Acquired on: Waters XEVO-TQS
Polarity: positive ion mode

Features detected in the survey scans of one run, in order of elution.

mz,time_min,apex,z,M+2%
605.912,1.36,6.0e6,-,-
460.223,3.36,5.5e6,-,-
540.046,3.41,5.9e6,-,-
240.586,3.41,5.8e6,-,-
387.824,3.78,5.9e6,-,-
430.137,3.89,5.5e6,-,-
563.986,3.99,5.9e6,-,-
518.602,3.99,5.5e6,-,-
362.730,4.10,6.0e6,-,-
239.754,4.15,5.5e6,-,-
517.898,4.26,5.6e6,-,-
539.918,4.73,5.8e6,-,-
652.126,4.84,5.3e6,-,-
473.986,5.00,5.9e6,-,-
517.962,5.00,5.7e6,-,-
608.024,5.10,5.8e6,-,-
798.831,5.10,5.7e6,-,-
623.131,5.21,5.9e6,-,-
651.870,5.31,5.6e6,-,-
666.784,5.37,5.5e6,-,-
563.922,5.47,5.6e6,-,-
489.605,5.52,5.6e6,-,-
753.642,5.58,5.8e6,-,-
606.104,5.63,5.7e6,-,-
520.202,5.73,5.8e6,-,-
534.797,5.73,5.8e6,-,-
139.561,5.73,5.7e6,-,-
520.138,5.73,5.6e6,-,-
564.370,5.84,5.7e6,-,-
579.092,6.05,5.9e6,-,-
578.836,6.10,5.9e6,-,-
628.123,6.21,5.4e6,-,-
584.661,6.37,6.0e6,-,-
666.848,6.42,5.8e6,-,-
535.117,6.47,5.5e6,-,-
750.314,6.53,5.8e6,-,-
651.998,6.74,5.6e6,-,-
652.062,6.84,5.7e6,-,-
326.113,6.84,5.7e6,-,-
496.198,6.95,5.7e6,-,-
